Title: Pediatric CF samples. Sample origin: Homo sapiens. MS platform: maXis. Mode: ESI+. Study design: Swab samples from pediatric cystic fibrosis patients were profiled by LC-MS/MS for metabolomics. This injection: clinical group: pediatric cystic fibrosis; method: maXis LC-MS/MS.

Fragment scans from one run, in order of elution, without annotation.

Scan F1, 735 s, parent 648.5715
[151.1137 20]
[255.2307 160]
[256.2350 32]
[337.1035 999]
[338.1045 152]
[362.2360 25]

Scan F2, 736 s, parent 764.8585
[157.1246 497]
[175.1319 999]
[233.1743 884]
[273.1821 475]
[380.7459 465]
[389.2488 536]
[438.2837 823]
[445.2956 699]
[447.2927 728]
[463.3075 682]
[496.3293 881]
[505.3264 900]
[554.3611 496]
[563.3740 630]
[621.4162 709]
[622.4183 511]
[680.4542 548]
[737.5073 477]

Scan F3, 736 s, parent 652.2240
[255.2303 57]
[337.1027 999]
[338.1073 236]
[369.2382 53]

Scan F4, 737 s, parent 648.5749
[133.1022 22]
[145.1002 21]
[226.9522 20]
[255.2284 140]
[256.2361 42]
[337.1025 999]
[338.1085 111]
[645.4938 27]
[646.5469 25]

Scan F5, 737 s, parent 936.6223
[217.1992 86]
[226.9607 135]
[283.2623 369]
[323.2228 89]
[338.1102 98]
[373.2609 168]
[513.3806 91]
[557.4234 110]
[587.3813 106]
[898.7130 97]
[932.7170 127]
[933.1471 174]
[933.6393 999]
[933.7713 115]
[934.1479 598]
[934.6350 355]
[934.7152 138]
[936.6093 228]

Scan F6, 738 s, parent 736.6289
[89.0569 27]
[113.0586 24]
[133.0875 25]
[158.9622 30]
[226.9474 24]
[233.1776 26]
[255.2316 999]
[256.2351 159]
[257.2352 23]
[283.2653 103]
[297.2755 28]
[427.2870 24]
[736.6373 57]

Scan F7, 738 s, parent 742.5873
[95.0832 56]
[117.0916 171]
[208.1045 53]
[303.1943 55]
[351.2219 62]
[363.1924 61]
[397.3832 54]
[403.2439 58]
[455.3094 90]
[563.3779 68]
[738.6052 69]
[739.5168 55]
[739.5863 181]
[740.0195 62]
[740.5787 105]
[740.6108 118]
[740.6900 68]
[742.5911 999]

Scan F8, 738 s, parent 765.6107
[351.2274 635]
[380.2461 712]
[409.2712 475]
[438.2866 704]
[438.7897 605]
[445.2882 486]
[447.2914 971]
[467.3122 966]
[496.8255 481]
[505.3380 632]
[525.8525 803]
[554.3645 593]
[555.3731 516]
[621.4181 555]
[737.5016 999]
[738.5012 633]
[763.5873 823]
[765.6108 920]

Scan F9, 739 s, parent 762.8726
[115.0769 413]
[117.0907 999]
[157.1201 284]
[175.1314 815]
[186.1238 461]
[215.1452 273]
[233.1732 755]
[244.1655 402]
[255.1557 314]
[389.2518 276]
[438.2909 319]
[447.2982 358]
[467.3036 294]
[505.3378 520]
[563.3764 359]
[621.4155 545]
[679.4623 573]
[737.4982 323]

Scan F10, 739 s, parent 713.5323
[95.0906 95]
[169.0140 86]
[209.1201 84]
[309.2750 316]
[310.2813 108]
[324.2056 89]
[345.2456 106]
[361.2065 84]
[367.2261 87]
[401.2272 692]
[402.2342 164]
[403.2368 113]
[710.5484 89]
[711.1843 87]
[711.4620 128]
[711.5191 117]
[711.5640 299]
[713.5275 999]

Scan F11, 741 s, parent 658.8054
[115.0741 139]
[117.0889 124]
[175.1304 230]
[233.1713 207]
[283.2653 159]
[309.2775 999]
[310.2851 199]
[311.2912 172]
[349.2584 162]
[459.3648 79]
[461.3856 93]
[505.3306 267]
[563.3674 143]
[593.5309 97]
[621.4167 200]
[627.5054 77]
[655.5242 116]
[656.5200 147]

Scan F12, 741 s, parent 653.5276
[283.2607 33]
[337.1030 999]
[338.1046 165]
[339.1076 24]
[343.2230 33]
[369.2384 90]
[370.2440 26]
[650.5530 21]
[651.5495 34]
[653.5248 249]

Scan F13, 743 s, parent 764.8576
[117.0913 714]
[157.1216 492]
[159.1360 390]
[186.1213 490]
[233.1727 523]
[291.2192 418]
[389.2493 412]
[438.2840 355]
[438.7847 357]
[445.2916 462]
[447.2880 434]
[467.3133 632]
[505.3377 465]
[679.4520 462]
[737.5059 491]
[762.6059 365]
[762.6490 347]
[764.8535 999]

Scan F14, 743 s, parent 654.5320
[175.2228 25]
[255.2303 28]
[277.1697 33]
[283.2594 37]
[309.2779 63]
[337.1035 999]
[338.1056 447]
[339.1086 125]
[340.1169 34]
[343.2249 139]
[369.2403 150]
[370.2404 30]
[371.2585 53]
[372.2520 24]
[650.5320 25]
[651.5608 81]
[652.5590 44]
[654.5361 253]

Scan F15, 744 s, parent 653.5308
[141.0912 26]
[147.1002 26]
[283.2641 22]
[337.1032 999]
[338.1055 200]
[339.1076 30]
[367.2231 36]
[369.2342 36]
[651.5568 35]
[653.5325 362]

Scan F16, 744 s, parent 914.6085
[249.1139 77]
[283.2651 255]
[337.1189 76]
[365.1464 80]
[513.3918 184]
[514.3904 90]
[557.4257 108]
[572.4475 96]
[776.6018 88]
[910.7325 132]
[911.1295 507]
[911.6303 999]
[911.7196 213]
[912.1283 558]
[912.6268 412]
[912.6906 139]
[912.7416 121]
[914.6068 389]

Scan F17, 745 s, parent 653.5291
[337.1032 999]
[338.1067 190]
[339.1057 45]
[343.2233 34]
[345.2368 21]
[369.2380 30]
[651.5430 52]
[653.5322 293]

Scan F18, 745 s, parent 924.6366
[250.1200 39]
[309.2772 270]
[425.3613 42]
[512.3954 40]
[513.3889 144]
[557.4122 54]
[582.4425 44]
[601.4397 65]
[603.3936 53]
[792.6006 64]
[797.5888 46]
[921.6475 139]
[922.0093 999]
[922.1666 180]
[922.6851 143]
[922.9146 51]
[923.0153 279]
[924.6397 320]

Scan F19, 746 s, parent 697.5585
[207.1372 21]
[217.1256 21]
[255.2294 76]
[256.2311 48]
[308.2634 18]
[337.1028 20]
[338.1093 19]
[353.2290 18]
[388.2372 23]
[388.3264 19]
[389.2534 26]
[401.2312 21]
[411.2481 24]
[560.5010 18]
[627.4344 27]
[695.5336 90]
[695.5846 132]
[697.5576 999]

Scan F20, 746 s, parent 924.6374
[228.1828 40]
[309.2780 227]
[472.8372 38]
[513.3877 84]
[557.4163 97]
[611.4761 48]
[792.6087 52]
[920.7144 78]
[921.5851 58]
[921.6428 217]
[922.0085 999]
[922.1548 227]
[922.5469 39]
[922.6010 49]
[922.6542 180]
[922.7360 45]
[923.0076 225]
[924.6373 212]

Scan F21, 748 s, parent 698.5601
[90.9772 77]
[111.0804 53]
[201.1648 58]
[283.2584 70]
[299.1989 63]
[307.2558 50]
[309.2776 60]
[331.1979 66]
[359.2312 50]
[383.2219 52]
[413.2621 48]
[415.2847 83]
[695.5380 186]
[695.5776 229]
[695.9783 72]
[696.5013 60]
[696.5762 178]
[698.5612 999]

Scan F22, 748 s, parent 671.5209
[99.1028 84]
[309.2722 171]
[326.2163 83]
[345.2295 83]
[350.2427 91]
[366.1327 156]
[385.2262 104]
[387.2484 999]
[388.2511 131]
[393.2032 82]
[648.8430 79]
[650.5769 134]
[667.7833 370]
[668.1319 367]
[668.4506 486]
[668.7836 116]
[669.4999 154]
[671.5215 656]

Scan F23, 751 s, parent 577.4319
[117.0801 53]
[173.1158 71]
[201.1475 60]
[219.1970 45]
[232.0603 50]
[236.1143 90]
[261.0851 119]
[337.0777 192]
[338.0743 76]
[339.0944 85]
[365.1075 323]
[365.2525 46]
[438.2568 50]
[449.4399 51]
[575.3300 97]
[575.3802 56]
[575.4541 288]
[577.4299 999]

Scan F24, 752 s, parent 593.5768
[133.1216 12]
[158.9808 13]
[159.1391 12]
[174.0683 13]
[206.1866 13]
[228.2197 15]
[249.2770 12]
[277.1775 11]
[279.1445 15]
[283.2943 54]
[284.2948 42]
[312.2822 18]
[365.1755 25]
[366.1763 12]
[591.4799 19]
[591.5208 11]
[591.5641 30]
[593.5745 999]

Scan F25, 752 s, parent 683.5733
[117.1028 320]
[157.1401 323]
[175.1550 459]
[186.1457 293]
[233.1989 596]
[337.1374 546]
[338.1436 327]
[365.1734 619]
[366.1782 999]
[387.2785 486]
[447.3411 421]
[505.3876 267]
[563.4384 495]
[621.4802 374]
[663.5219 360]
[664.5275 329]
[679.5344 500]
[681.6189 426]

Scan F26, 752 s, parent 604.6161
[133.1177 66]
[159.1353 54]
[183.1273 55]
[195.1455 79]
[197.1038 69]
[255.2591 999]
[256.2571 344]
[257.2677 70]
[258.0634 55]
[261.1388 93]
[283.2943 177]
[299.2899 51]
[302.1084 54]
[309.2417 52]
[319.2568 50]
[365.1738 236]
[366.1795 99]
[387.3552 54]

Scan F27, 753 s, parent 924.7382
[133.1003 79]
[149.1134 58]
[226.9691 44]
[261.1329 57]
[309.3126 317]
[310.3141 66]
[428.3558 41]
[471.3408 42]
[513.4460 160]
[557.4833 94]
[558.4824 64]
[612.5424 40]
[921.7668 260]
[922.1077 999]
[922.2641 426]
[922.7667 233]
[923.1127 200]
[924.7387 667]

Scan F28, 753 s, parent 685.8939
[115.0889 321]
[117.1033 524]
[157.1404 448]
[175.1506 999]
[186.1442 364]
[233.1995 600]
[244.1929 222]
[273.2123 342]
[291.2467 308]
[389.2899 483]
[409.3110 421]
[445.3280 245]
[447.3414 455]
[505.3873 500]
[563.4327 500]
[621.4911 450]
[666.7097 297]
[679.5418 410]

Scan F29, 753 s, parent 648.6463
[255.2593 544]
[256.2632 108]
[283.2926 38]
[309.3141 23]
[337.1412 999]
[338.1423 95]

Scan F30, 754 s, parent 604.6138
[127.1565 39]
[137.1467 50]
[158.9861 38]
[177.1829 35]
[195.0889 40]
[255.2588 999]
[261.1736 47]
[283.2888 91]
[285.2101 39]
[299.0183 43]
[311.2133 42]
[319.2970 38]
[321.2735 55]
[353.3689 40]
[365.1727 220]
[365.2471 51]
[366.1810 41]
[601.5562 38]

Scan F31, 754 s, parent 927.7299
[101.0663 58]
[149.1116 122]
[262.1378 61]
[283.2873 59]
[309.3107 205]
[310.3161 58]
[513.4534 85]
[514.4656 108]
[515.4680 60]
[557.4839 113]
[558.4904 63]
[923.7687 59]
[924.1173 62]
[924.2327 350]
[924.7373 999]
[925.2316 698]
[925.6587 68]
[925.7480 426]

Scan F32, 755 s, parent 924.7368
[149.1103 47]
[249.1432 59]
[261.1342 162]
[309.3118 498]
[310.3149 221]
[386.8024 45]
[441.4098 49]
[513.4533 189]
[514.4568 53]
[557.4756 130]
[558.4830 99]
[921.7563 420]
[921.9944 54]
[922.1140 999]
[922.2668 594]
[922.7615 360]
[923.1149 246]
[924.7360 476]

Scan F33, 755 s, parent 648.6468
[255.2594 634]
[256.2629 85]
[283.2955 60]
[297.3115 23]
[309.3191 21]
[337.1411 999]
[338.1451 112]
[648.6545 33]

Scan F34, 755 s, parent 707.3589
[153.1088 41]
[195.1210 43]
[267.1845 59]
[279.1904 40]
[361.2805 56]
[365.1742 999]
[366.1772 164]
[379.2911 51]
[495.3185 75]
[551.3917 69]
[552.3900 73]
[607.4589 140]
[608.4721 56]
[663.5218 53]
[664.5301 44]
[687.2080 57]
[705.6356 57]
[705.6935 46]

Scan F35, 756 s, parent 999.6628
[337.1407 999]
[338.1458 192]
[339.1523 27]
[685.5114 127]
[686.5112 57]

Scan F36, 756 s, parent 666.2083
[117.1059 180]
[233.1990 172]
[325.2357 221]
[365.1789 440]
[389.2936 167]
[439.2570 140]
[495.3195 333]
[496.3229 172]
[551.3876 859]
[552.3928 447]
[563.4415 137]
[607.4579 999]
[608.4608 627]
[663.5244 916]
[663.6061 225]
[663.6473 155]
[664.5274 556]
[664.6280 222]

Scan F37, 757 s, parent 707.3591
[207.1597 86]
[223.1601 64]
[297.2049 67]
[311.3271 47]
[361.2798 104]
[365.1743 999]
[366.1783 217]
[439.2569 51]
[495.3248 215]
[496.3250 99]
[551.3881 446]
[552.3842 127]
[607.4570 347]
[608.4553 180]
[609.4615 55]
[663.5292 312]
[664.5277 132]
[705.6354 86]

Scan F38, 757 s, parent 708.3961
[145.0797 39]
[267.1123 44]
[297.1240 56]
[361.1816 39]
[365.0748 999]
[366.0771 207]
[439.1418 44]
[495.1862 363]
[496.1897 116]
[551.2375 521]
[552.2347 163]
[607.2930 561]
[608.2972 167]
[663.3466 350]
[664.3426 132]
[705.4437 135]
[706.4636 57]
[708.3925 37]

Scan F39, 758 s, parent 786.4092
[124.0674 999]
[125.0708 54]
[126.0850 43]
[175.1039 45]
[250.2126 34]
[262.2037 45]
[307.2088 103]
[397.3149 36]
[445.1763 34]
[469.2137 49]
[764.0790 95]
[764.4050 114]
[772.0809 35]
[782.4558 50]
[783.4454 68]
[783.4990 70]
[784.4839 48]
[784.5216 44]

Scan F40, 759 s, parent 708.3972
[153.0652 94]
[177.0819 50]
[365.0762 999]
[366.0780 315]
[495.1845 337]
[496.1933 103]
[551.2391 569]
[552.2429 196]
[607.2950 560]
[608.2999 195]
[609.3028 146]
[663.3499 488]
[664.3481 167]
[665.3571 78]
[687.0150 73]
[687.3542 64]
[705.4478 180]
[706.4901 54]

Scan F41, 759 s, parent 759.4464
[117.0734 635]
[157.0961 539]
[175.1053 999]
[186.0944 506]
[215.1208 260]
[233.1383 755]
[244.1271 257]
[291.1674 403]
[389.1874 370]
[438.2182 357]
[445.1605 298]
[447.2231 455]
[505.2487 369]
[563.2896 386]
[621.3199 438]
[679.3572 419]
[737.3834 524]
[757.4415 385]

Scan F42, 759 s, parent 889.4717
[226.9140 464]
[232.0909 106]
[249.0719 186]
[283.2176 999]
[284.2189 229]
[293.0859 109]
[329.1755 142]
[351.2309 103]
[444.7186 106]
[513.3091 541]
[514.3096 228]
[557.3253 178]
[557.3743 100]
[885.5412 104]
[886.4929 541]
[887.0015 830]
[887.4949 660]
[889.4748 979]

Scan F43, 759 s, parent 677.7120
[117.0710 24]
[233.1344 30]
[281.2014 26]
[337.0493 218]
[338.0538 38]
[365.0765 460]
[366.0797 84]
[495.1806 32]
[551.2394 136]
[552.2407 34]
[607.2927 504]
[608.2955 113]
[663.3453 999]
[664.3523 255]
[675.3959 28]

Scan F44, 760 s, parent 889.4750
[192.1296 69]
[226.9132 109]
[230.1025 86]
[283.2164 999]
[284.2177 277]
[349.2052 59]
[351.1837 78]
[458.7652 72]
[513.3096 217]
[514.3121 91]
[515.3199 58]
[557.3302 195]
[558.3305 106]
[687.0290 78]
[886.4929 348]
[886.9920 702]
[887.5273 187]
[889.4744 892]

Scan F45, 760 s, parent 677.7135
[175.1043 31]
[215.1092 22]
[233.1373 43]
[337.0490 228]
[338.0534 50]
[365.0766 618]
[365.1209 24]
[366.0804 125]
[551.2404 140]
[552.2413 48]
[563.2869 24]
[607.2931 432]
[608.2968 88]
[621.3273 24]
[663.3475 999]
[664.3513 296]
[675.4079 36]

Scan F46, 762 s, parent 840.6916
[117.1054 130]
[157.1356 77]
[175.1475 105]
[176.1587 92]
[186.1437 89]
[233.1960 109]
[234.2010 93]
[291.2456 86]
[305.8990 77]
[425.3593 82]
[505.3882 103]
[554.4249 90]
[563.4337 142]
[680.6904 89]
[737.5729 87]
[837.7455 99]
[837.8052 115]
[838.7303 999]

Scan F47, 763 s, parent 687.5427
[117.1035 150]
[157.1387 70]
[175.1523 117]
[186.1452 76]
[233.1991 120]
[244.1929 104]
[273.2170 80]
[291.2487 64]
[389.2932 134]
[409.3082 106]
[447.3406 197]
[467.3578 90]
[505.3917 120]
[563.4383 112]
[621.4885 127]
[679.5356 133]
[685.5101 999]
[687.5432 265]

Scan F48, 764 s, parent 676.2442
[157.1384 28]
[175.1541 46]
[186.1460 53]
[233.1954 49]
[309.3112 42]
[337.1418 475]
[365.1755 999]
[366.1739 97]
[389.2921 30]
[447.3387 24]
[505.3895 27]
[551.3979 55]
[563.4495 39]
[607.4583 104]
[621.4817 39]
[663.5230 122]
[673.5978 47]
[674.6181 45]

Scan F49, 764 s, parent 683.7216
[117.0726 711]
[157.0964 370]
[175.1044 999]
[186.0942 599]
[215.1100 524]
[233.1380 866]
[244.1253 336]
[273.1421 413]
[389.1901 634]
[409.1968 461]
[438.2175 379]
[447.2231 792]
[505.2529 667]
[563.2831 636]
[621.3186 533]
[663.3491 391]
[664.3483 542]
[679.3512 639]

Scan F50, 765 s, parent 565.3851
[87.9647 54]
[158.9405 74]
[217.1568 44]
[261.0606 58]
[263.2096 61]
[265.1322 45]
[281.2458 52]
[283.2165 71]
[296.1553 109]
[309.2002 60]
[310.2606 80]
[327.2822 46]
[353.0657 44]
[365.0771 58]
[563.2801 69]
[563.3470 80]
[563.3847 78]
[565.3905 999]

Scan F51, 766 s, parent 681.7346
[117.0722 328]
[157.0974 207]
[175.1044 375]
[186.0930 272]
[215.1088 174]
[233.1367 442]
[291.1696 188]
[337.0488 521]
[365.0755 999]
[366.0780 298]
[389.1866 253]
[447.2181 267]
[505.2532 278]
[563.2842 264]
[621.3195 234]
[663.3467 389]
[664.3457 180]
[679.3527 246]

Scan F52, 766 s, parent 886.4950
[117.0719 139]
[149.0770 156]
[249.0666 117]
[280.1105 125]
[283.2172 809]
[284.2190 209]
[337.0552 130]
[513.3091 594]
[514.3188 118]
[557.3394 300]
[558.3406 251]
[567.3539 113]
[882.5544 149]
[883.5226 265]
[883.5643 278]
[884.5391 181]
[884.5941 147]
[886.4953 999]

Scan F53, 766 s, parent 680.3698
[115.0569 75]
[117.0724 93]
[157.0955 76]
[175.1037 134]
[233.1355 90]
[337.0488 430]
[338.0516 122]
[365.0759 999]
[366.0790 227]
[389.1887 143]
[447.2212 184]
[495.1860 139]
[505.2524 140]
[551.2394 194]
[563.2842 193]
[607.2920 201]
[608.2966 108]
[621.3182 135]

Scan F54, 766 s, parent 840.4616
[107.0672 57]
[117.0745 87]
[124.0681 87]
[175.1033 136]
[215.1123 149]
[233.1337 176]
[407.2310 63]
[409.7066 89]
[447.2214 66]
[545.2816 57]
[621.3109 57]
[680.5062 109]
[706.5152 67]
[836.5619 58]
[837.4637 76]
[837.5117 113]
[838.5019 999]
[838.8021 64]

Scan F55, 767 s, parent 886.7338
[149.1141 72]
[226.9775 58]
[283.2939 999]
[284.2964 239]
[293.1755 99]
[351.2902 60]
[415.3916 128]
[513.4471 303]
[514.4467 83]
[557.4794 162]
[558.4791 68]
[575.5572 65]
[882.7719 88]
[883.7003 148]
[883.7850 167]
[884.7693 91]
[884.8400 86]
[886.7344 686]

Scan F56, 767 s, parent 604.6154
[119.1270 28]
[186.0616 30]
[217.1515 24]
[255.2598 999]
[256.2635 145]
[283.2952 122]
[284.2917 41]
[291.2181 56]
[317.2423 29]
[318.2504 28]
[337.1462 27]
[352.3440 26]
[365.1732 134]
[366.1767 44]
[377.3680 23]
[601.4888 26]
[601.5377 28]
[602.5682 55]

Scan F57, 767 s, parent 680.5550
[115.0879 93]
[117.1027 178]
[175.1504 132]
[233.2018 128]
[337.1417 418]
[338.1446 108]
[365.1746 999]
[366.1783 202]
[389.2958 117]
[447.3390 112]
[495.3206 127]
[505.3897 149]
[551.3876 163]
[552.3898 66]
[563.4385 161]
[607.4595 126]
[621.4860 108]
[663.5184 82]

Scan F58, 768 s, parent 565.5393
[121.1105 74]
[201.1832 53]
[226.9756 96]
[233.0473 54]
[257.2661 53]
[261.1382 51]
[262.2813 56]
[267.2958 68]
[282.3011 117]
[283.3088 58]
[309.3148 60]
[309.3509 61]
[325.2249 147]
[337.1453 118]
[447.3351 71]
[563.4426 96]
[563.5081 90]
[565.5409 999]

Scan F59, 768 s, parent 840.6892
[99.0920 92]
[115.0884 88]
[117.1042 282]
[157.1395 121]
[175.1513 218]
[215.1876 80]
[233.2027 88]
[447.3391 110]
[505.3896 133]
[563.4471 94]
[621.4925 129]
[679.5420 101]
[680.5430 90]
[680.6844 77]
[795.6310 90]
[837.7142 141]
[837.7433 146]
[838.7317 999]

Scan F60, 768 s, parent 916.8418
[121.1184 41]
[133.1004 52]
[291.3019 37]
[293.1673 58]
[309.3124 999]
[310.3153 127]
[311.3129 43]
[337.1386 49]
[441.3975 31]
[513.4526 98]
[557.4821 102]
[913.7147 103]
[913.7802 78]
[914.2098 107]
[914.7084 101]
[914.8315 38]
[915.2092 51]
[916.8496 177]

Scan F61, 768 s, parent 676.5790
[115.0877 33]
[117.1033 100]
[175.1537 51]
[233.1982 62]
[281.2755 67]
[291.2472 41]
[337.1401 433]
[338.1417 84]
[365.1748 999]
[366.1760 128]
[447.3426 29]
[563.4482 28]
[607.4532 64]
[621.4844 46]
[663.5278 126]
[673.5682 62]
[673.6099 33]
[674.6165 40]

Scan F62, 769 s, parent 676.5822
[117.1028 48]
[157.1436 32]
[175.1512 43]
[233.1979 84]
[244.1910 37]
[281.2807 54]
[309.3135 28]
[337.1415 442]
[338.1424 71]
[365.1758 999]
[366.1785 105]
[380.2818 30]
[447.3409 40]
[551.3892 30]
[563.4298 41]
[607.4483 32]
[621.4916 28]
[663.5299 81]

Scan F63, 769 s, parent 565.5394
[158.9809 92]
[161.1422 45]
[175.0784 44]
[203.2081 50]
[216.9473 48]
[217.1313 50]
[226.0728 50]
[226.9732 34]
[256.2639 34]
[258.2629 32]
[279.2258 38]
[282.3100 63]
[295.2483 51]
[299.3372 32]
[525.4893 31]
[562.3851 32]
[563.9343 65]
[565.5405 999]

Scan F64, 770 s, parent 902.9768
[143.0815 106]
[226.9093 92]
[291.2219 133]
[309.1404 121]
[309.2285 999]
[354.1088 130]
[384.2336 105]
[408.2101 88]
[413.3068 100]
[513.3082 403]
[559.3309 91]
[838.5095 141]
[839.5166 163]
[899.4999 554]
[900.0020 642]
[900.5237 431]
[901.0040 157]
[902.9880 619]

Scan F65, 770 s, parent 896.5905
[117.0718 201]
[135.0584 131]
[157.0954 108]
[233.0463 187]
[233.1408 152]
[262.1684 102]
[309.2286 424]
[361.7202 121]
[515.3240 100]
[557.3564 129]
[838.4933 110]
[892.4705 119]
[892.9591 114]
[893.4682 146]
[893.5865 351]
[894.5071 253]
[894.5740 243]
[896.5879 999]

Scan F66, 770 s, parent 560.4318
[87.0271 60]
[141.1380 64]
[161.1037 64]
[255.1889 999]
[255.2537 77]
[255.2797 57]
[256.1913 204]
[261.0638 83]
[283.2201 86]
[297.2324 81]
[298.9244 63]
[337.0175 46]
[347.0956 49]
[347.1605 83]
[439.9572 57]
[543.3414 56]
[557.3514 46]

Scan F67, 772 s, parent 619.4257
[81.0607 45]
[164.1012 32]
[193.1219 30]
[198.0460 30]
[206.1741 31]
[211.0621 59]
[223.0999 34]
[256.2020 36]
[261.1053 34]
[262.2074 37]
[275.1205 39]
[311.1432 47]
[311.2415 143]
[312.2468 38]
[314.1559 34]
[617.3876 79]
[617.4189 91]
[619.4270 999]

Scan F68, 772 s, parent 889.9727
[283.2159 999]
[284.2200 354]
[293.0946 168]
[329.6749 132]
[337.1012 117]
[365.0738 136]
[415.2504 127]
[459.3020 115]
[513.3058 428]
[557.3321 436]
[558.3610 116]
[575.4037 132]
[886.4980 648]
[886.5662 200]
[886.9993 766]
[887.5042 602]
[888.0082 352]
[889.9781 822]

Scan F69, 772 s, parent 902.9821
[115.0570 114]
[249.0757 111]
[273.0696 146]
[309.2286 905]
[310.2314 372]
[311.2339 140]
[364.6975 129]
[513.3064 450]
[514.3192 222]
[557.3339 430]
[558.3375 200]
[679.3692 138]
[777.2956 125]
[838.5195 271]
[899.4999 562]
[899.9966 999]
[900.5017 627]
[902.9900 575]

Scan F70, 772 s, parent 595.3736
[226.9202 71]
[251.1571 38]
[279.1056 46]
[283.1234 407]
[284.1234 56]
[311.1602 52]
[312.1533 40]
[312.2712 44]
[314.1636 39]
[316.2652 50]
[337.0480 46]
[353.0738 44]
[366.0858 50]
[366.8852 39]
[471.2234 60]
[593.3498 54]
[593.4135 999]
[595.3696 192]

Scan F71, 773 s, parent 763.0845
[117.0727 601]
[157.0963 583]
[175.1054 783]
[186.0925 488]
[215.1113 374]
[233.1375 999]
[291.1686 328]
[389.1892 609]
[438.2143 458]
[447.2172 541]
[467.2313 566]
[496.2471 517]
[505.2520 606]
[563.2882 363]
[621.3151 319]
[679.3491 569]
[737.3820 491]
[738.3857 360]

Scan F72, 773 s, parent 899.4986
[99.0652 81]
[177.0825 81]
[283.2173 233]
[309.2284 827]
[310.2303 182]
[310.2861 89]
[353.2474 105]
[427.7451 99]
[513.3131 526]
[514.3102 243]
[557.3305 203]
[558.3292 106]
[895.5132 124]
[896.5020 118]
[896.5864 390]
[897.5324 316]
[897.5977 487]
[899.5051 999]

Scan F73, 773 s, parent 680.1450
[117.0717 160]
[157.0983 38]
[175.1041 107]
[233.1387 113]
[313.1437 35]
[331.1594 50]
[337.0504 483]
[338.0535 100]
[365.0766 999]
[366.0798 169]
[367.0812 52]
[389.1885 85]
[447.2186 123]
[505.2492 111]
[551.2386 68]
[563.2838 140]
[607.2932 54]
[621.3201 130]

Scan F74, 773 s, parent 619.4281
[105.0960 34]
[137.0697 36]
[196.0861 36]
[211.0620 95]
[212.0176 47]
[233.0358 42]
[260.1969 41]
[263.2368 39]
[303.1440 42]
[307.1035 47]
[310.2274 36]
[311.2397 148]
[312.2474 70]
[333.1537 48]
[337.0400 34]
[429.7137 50]
[617.4006 104]
[619.4260 999]
